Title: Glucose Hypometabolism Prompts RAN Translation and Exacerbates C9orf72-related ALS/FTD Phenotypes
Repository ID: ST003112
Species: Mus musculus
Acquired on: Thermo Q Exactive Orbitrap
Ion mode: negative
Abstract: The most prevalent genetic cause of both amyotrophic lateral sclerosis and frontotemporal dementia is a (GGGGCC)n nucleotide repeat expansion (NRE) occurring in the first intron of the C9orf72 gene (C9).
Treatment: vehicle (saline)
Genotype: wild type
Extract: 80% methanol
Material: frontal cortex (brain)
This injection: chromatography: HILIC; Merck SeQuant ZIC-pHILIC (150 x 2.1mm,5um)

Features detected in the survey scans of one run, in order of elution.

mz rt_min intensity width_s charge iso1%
360.035 11.27 5.7e4 12 - -
331.046 11.27 5.0e4 16 - -
526.072 11.27 4.8e4 8 - -
357.134 11.27 3.6e4 15 - -
89.763 11.27 3.3e4 9 - -
504.090 11.29 2.0e5 12 - -
634.153 11.29 1.8e5 9 - -
349.041 11.29 1.6e5 6 - -
436.023 11.29 1.5e5 15 - -
121.039 11.29 7.8e4 5 - -
514.997 11.29 5.2e4 13 - -
174.708 11.31 1.5e5 14 - -
128.030 11.31 1.3e5 9 - -
127.003 11.31 1.3e5 11 - -
419.009 11.31 1.0e5 8 - -
125.900 11.31 9.4e4 7 - -
127.997 11.31 8.2e4 9 - -
321.087 11.33 1.2e5 21 - -
257.028 11.33 1.2e5 9 - -
663.132 11.33 1.2e5 8 - -
300.039 11.33 7.7e4 6 - -
542.073 11.33 7.0e4 6 - -
374.041 11.35 3.0e5 16 - -
128.040 11.35 7.5e4 11 - -
505.094 11.35 5.8e4 11 - -
389.012 11.35 5.5e4 7 - -
428.026 11.35 2.9e4 7 - -
190.015 11.37 2.7e5 15 - -
487.099 11.37 2.0e5 9 - -
238.020 11.37 1.3e5 12 - -
330.979 11.37 1.3e5 7 - -
137.035 11.37 1.1e5 199 - -
216.013 11.37 8.7e4 9 - -
265.020 11.37 7.9e4 8 - -
144.030 11.37 7.4e4 12 - -
110.036 11.37 6.5e4 6 - -
164.071 11.37 6.0e4 8 - -
129.032 11.37 5.7e4 20 - -
478.131 11.37 5.0e4 6 - -
108.045 11.37 4.7e4 8 - -
391.032 11.39 1.1e5 13 - -
355.979 11.39 5.0e4 5 - -
193.014 11.39 4.9e4 15 - -
159.066 11.39 4.8e4 5 - -
86.025 11.39 4.8e4 100 - -
128.074 11.39 4.4e4 12 - -
301.065 11.41 2.7e5 11 - -
330.044 11.41 2.7e5 7 - -
393.048 11.41 2.1e5 21 - -
122.025 11.41 1.9e5 9 - -
620.137 11.41 1.2e5 6 - -
392.051 11.41 6.9e4 13 - -
153.019 11.41 5.4e4 15 - -
99.020 11.41 2.3e4 8 - -
390.036 11.41 2.1e4 6 - -
161.045 11.43 2.8e5 6 - -
766.107 11.43 2.5e5 14 1 27
429.058 11.43 6.2e4 8 - -
442.056 11.43 4.7e4 7 - -
99.045 11.43 4.3e4 14 - -
442.972 11.45 9.0e4 9 - -
139.004 11.45 6.3e4 34 - -
141.030 11.45 6.2e4 12 - -
187.097 11.45 5.6e4 13 - -
127.897 11.45 5.3e4 28 - -
387.067 11.45 2.3e4 14 - -
406.950 11.45 2.2e4 7 - -
295.003 11.47 1.9e5 8 - -
265.067 11.47 1.3e5 9 - -
316.048 11.47 9.7e4 7 - -
303.023 11.47 8.2e4 7 - -
441.051 11.47 7.3e4 11 - -
442.069 11.47 5.1e4 6 - -
109.029 11.47 4.7e4 9 - -
431.090 11.47 2.6e4 6 - -
271.105 11.47 2.2e4 13 - -
117.008 11.47 1.7e4 9 - -
302.099 11.49 2.6e5 12 1 9
142.051 11.49 2.0e5 182 - -
96.009 11.49 1.2e5 11 - -
440.051 11.49 1.2e5 9 - -
154.012 11.49 1.1e5 14 - -
306.047 11.49 7.7e4 9 - -
193.024 11.49 7.3e4 29 - -
267.072 11.49 7.3e4 7 - -
428.040 11.49 5.9e4 6 - -
120.012 11.49 4.4e4 18 - -
294.007 11.49 2.9e4 6 - -
275.088 11.49 2.7e4 6 - -
239.067 11.51 2.7e5 11 - -
418.069 11.51 2.7e5 8 - -
98.025 11.51 1.9e5 290 - -
251.052 11.51 1.8e5 19 - -
239.093 11.51 1.7e5 10 - -
386.097 11.51 1.6e5 6 - -
299.034 11.51 1.5e5 7 - -
372.980 11.51 1.2e5 9 - -
131.823 11.51 1.1e5 8 - -
178.992 11.51 1.1e5 11 - -
310.963 11.51 1.1e5 9 - -
179.046 11.51 8.2e4 14 - -
230.007 11.51 7.8e4 7 - -
100.040 11.51 6.9e4 8 - -
304.061 11.51 6.6e4 34 - -
377.997 11.51 6.5e4 7 - -
139.007 11.51 4.9e4 23 - -
125.047 11.51 4.5e4 17 - -
479.092 11.51 2.8e4 6 - -
257.078 11.51 2.8e4 5 - -
286.060 11.51 2.7e4 9 - -
190.951 11.53 2.3e5 6 - -
231.135 11.53 2.2e5 9 - -
278.034 11.53 1.8e5 24 - -
125.024 11.53 1.6e5 13 - -
394.099 11.53 1.5e5 12 - -
161.009 11.53 1.3e5 29 - -
342.911 11.53 1.1e5 6 - -
162.020 11.53 9.9e4 10 - -
314.994 11.53 9.8e4 7 - -
344.968 11.53 9.2e4 7 - -
285.979 11.53 8.8e4 7 - -
136.040 11.53 8.1e4 22 - -
421.024 11.53 6.7e4 5 - -
139.015 11.53 6.3e4 12 - -
321.999 11.53 6.0e4 6 - -
222.062 11.53 5.8e4 8 - -
127.999 11.53 5.5e4 17 - -
267.939 11.53 4.5e4 9 - -
309.075 11.53 3.9e4 8 - -
395.063 11.55 2.7e5 8 - -
132.038 11.55 2.1e5 11 - -
366.108 11.55 2.0e5 8 - -
270.102 11.55 1.9e5 36 - -
259.057 11.55 1.6e5 8 - -
269.088 11.55 1.4e5 9 - -
390.070 11.55 1.2e5 11 - -
580.121 11.55 1.1e5 10 - -
189.962 11.55 9.6e4 8 - -
369.026 11.55 9.1e4 7 - -
229.083 11.55 8.4e4 12 - -
230.022 11.55 6.6e4 8 - -
377.011 11.55 6.1e4 6 - -
555.154 11.55 6.0e4 6 - -
190.959 11.55 5.6e4 8 - -
103.004 11.55 5.5e4 10 - -
298.038 11.55 5.4e4 7 - -
308.098 11.55 5.0e4 8 - -
294.993 11.55 4.5e4 8 - -
380.989 11.55 2.6e4 11 - -
119.000 11.55 1.8e4 21 - -
247.049 11.57 1.4e5 14 - -
283.029 11.57 1.0e5 12 - -
333.004 11.57 9.5e4 7 - -
230.067 11.57 9.2e4 8 - -
378.072 11.57 9.0e4 10 - -
396.083 11.57 9.0e4 8 - -
192.988 11.57 8.0e4 10 - -
312.094 11.57 7.4e4 11 - -
300.996 11.57 7.0e4 7 - -
463.049 11.57 5.4e4 13 - -
372.060 11.57 5.2e4 9 - -
169.098 11.57 5.0e4 25 - -
268.936 11.57 4.5e4 8 - -
157.123 11.59 2.0e5 524 - -
295.031 11.59 1.7e5 8 - -
361.007 11.59 9.1e4 13 - -
203.067 11.59 8.8e4 8 - -
394.067 11.59 8.0e4 7 - -
127.003 11.59 7.7e4 27 - -
163.025 11.59 6.6e4 6 - -
206.030 11.59 6.5e4 16 - -
305.995 11.59 5.9e4 16 - -
407.094 11.59 5.3e4 8 - -
189.040 11.59 4.9e4 17 - -
101.061 11.59 4.8e4 21 - -
278.088 11.59 4.4e4 16 - -
190.007 11.59 3.9e4 18 - -
148.033 11.61 1.7e5 22 - -
221.025 11.61 1.4e5 37 - -
162.041 11.61 6.8e4 6 - -
239.017 11.61 6.2e4 11 - -
157.006 11.61 4.0e4 17 - -
185.057 11.61 4.0e4 15 - -
360.014 11.61 3.9e4 10 - -
207.051 11.63 1.9e5 440 - -
73.029 11.63 1.5e5 172 - -
125.900 11.63 7.0e4 16 - -
285.073 11.63 6.8e4 10 - -
188.124 11.63 6.8e4 10 - -
117.056 11.63 6.2e4 21 - -
187.990 11.63 5.9e4 8 - -
221.066 11.63 5.0e4 16 - -
128.039 11.63 4.4e4 12 - -
184.061 11.63 3.9e4 30 - -
213.026 11.63 3.8e4 16 - -
164.035 11.63 3.7e4 11 - -
119.025 11.63 3.2e4 34 - -
261.059 11.63 3.2e4 12 - -
483.076 11.63 3.1e4 6 - -
151.026 11.63 2.8e4 13 - -
